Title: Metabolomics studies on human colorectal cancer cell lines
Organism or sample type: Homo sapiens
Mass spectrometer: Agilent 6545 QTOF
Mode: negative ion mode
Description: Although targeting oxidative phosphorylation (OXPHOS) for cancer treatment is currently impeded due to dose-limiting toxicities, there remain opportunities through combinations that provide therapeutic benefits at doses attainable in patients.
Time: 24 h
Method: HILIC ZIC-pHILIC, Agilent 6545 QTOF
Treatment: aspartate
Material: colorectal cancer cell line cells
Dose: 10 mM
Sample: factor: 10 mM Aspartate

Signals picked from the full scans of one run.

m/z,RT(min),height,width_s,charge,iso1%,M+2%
895.573,3.28,2.5e4,24,-,-,-
815.560,3.28,1.5e4,40,-,-,-
883.533,3.29,8.9e4,22,1,50,-
773.532,3.29,1.8e4,27,-,-,-
747.516,3.30,4.2e4,30,-,-,-
761.530,3.30,2.1e4,55,-,-,-
871.577,3.30,1.9e4,30,-,-,-
893.564,3.30,1.4e4,26,-,-,-
788.544,3.31,3.0e5,40,1,47,-
869.561,3.31,3.2e4,28,-,-,-
814.557,3.31,3.1e4,40,-,-,-
812.541,3.31,3.0e4,37,1,44,-
842.571,3.31,2.8e4,41,1,63,-
810.527,3.31,2.8e4,37,-,-,-
807.499,3.31,2.6e4,26,-,-,-
563.548,3.31,1.6e4,28,-,-,-
807.540,3.31,1.6e4,30,-,-,-
699.496,3.31,1.4e4,32,-,-,-
760.513,3.32,4.2e4,39,-,-,-
866.550,3.32,3.3e4,32,-,-,-
894.581,3.32,2.0e4,28,-,-,-
802.566,3.32,2.0e4,38,-,-,-
768.549,3.32,1.9e4,37,-,-,-
858.521,3.32,1.6e4,25,-,-,-
562.502,3.32,1.5e4,33,-,-,-
896.587,3.32,1.5e4,30,-,-,-
774.540,3.33,5.0e4,31,1,55,-
816.571,3.33,4.9e4,44,-,-,-
786.527,3.33,4.7e4,37,1,49,-
746.513,3.33,4.6e4,31,-,-,-
762.518,3.33,2.5e4,30,-,-,-
872.606,3.33,1.5e4,34,-,-,-
534.488,3.33,1.2e4,25,-,-,-
764.517,3.35,5.2e4,9,-,-,-
819.551,3.35,4.3e4,36,-,-,-
868.565,3.35,3.7e4,30,-,-,-
844.587,3.35,3.4e4,39,1,50,-
849.598,3.35,3.3e4,43,1,38,12
772.530,3.35,2.0e4,31,-,-,-
620.596,3.35,1.7e4,28,1,47,-
751.544,3.35,1.6e4,34,-,-,-
811.530,3.35,1.4e4,41,-,-,-
536.504,3.36,1.2e5,29,1,37,-
748.526,3.36,6.3e4,32,1,47,-
870.581,3.36,2.7e4,31,-,-,-
339.198,3.36,2.3e4,42,-,-,-
648.627,3.36,2.3e4,32,1,51,-
720.495,3.36,2.1e4,28,1,51,-
529.461,3.36,1.5e4,23,1,42,-
473.399,3.36,1.4e4,27,-,-,-
724.521,3.36,1.4e4,37,-,-,-
846.586,3.37,1.0e5,34,1,53,-
790.544,3.37,6.7e4,37,1,38,-
325.183,3.37,3.5e4,45,1,22,8
538.519,3.37,3.0e4,28,1,37,-
646.612,3.37,2.3e4,29,1,54,-
804.573,3.37,1.6e4,41,-,-,-
832.579,3.37,1.3e4,39,-,-,-
820.569,3.38,1.7e5,41,1,49,17
848.599,3.38,6.5e4,44,-,-,-
742.538,3.38,5.2e4,35,1,48,-
744.552,3.38,4.5e4,44,-,-,-
794.554,3.38,4.0e4,47,-,-,-
722.510,3.38,3.4e4,31,1,45,-
776.554,3.38,3.0e4,34,1,52,67
700.525,3.38,2.7e4,41,1,56,22
817.573,3.38,2.5e4,42,-,-,-
874.613,3.38,2.1e4,40,1,65,-
840.547,3.38,1.7e4,39,-,-,-
892.574,3.38,1.4e4,31,-,-,-
738.506,3.38,1.3e4,31,1,52,-
535.518,3.38,1.2e4,28,-,-,-
766.539,3.39,8.3e4,37,1,47,-
792.542,3.39,8.1e4,38,-,-,-
750.540,3.39,3.7e4,36,-,-,-
716.518,3.39,2.5e4,40,-,-,-
728.554,3.39,1.5e4,43,1,53,-
726.540,3.39,1.5e4,36,-,-,-
818.556,3.40,7.6e4,37,-,-,-
806.573,3.41,2.1e4,45,-,-,-
325.203,3.41,1.7e4,49,1,24,-
315.136,3.41,1.3e4,22,-,-,-
327.231,3.42,2.4e4,31,1,28,-
714.544,3.42,2.4e4,41,1,50,-
716.552,3.42,1.9e4,43,1,44,-
740.524,3.42,1.2e4,34,-,-,-
283.263,3.44,5.2e4,34,-,-,-
793.544,3.44,3.7e4,39,-,-,-
714.502,3.44,1.8e4,38,-,-,-
795.557,3.44,1.7e4,45,-,-,-
311.169,3.45,3.8e4,42,-,-,-
283.282,3.45,2.5e4,34,-,-,-
745.554,3.45,2.2e4,44,-,-,-
698.553,3.45,2.0e4,33,1,53,88
311.187,3.45,1.9e4,16,-,-,-
265.166,3.45,1.7e4,25,1,17,-
303.232,3.45,1.4e4,33,-,-,-
297.152,3.45,1.3e4,40,1,22,-
265.147,3.46,3.1e4,25,-,-,-
281.267,3.46,2.2e4,34,-,-,-
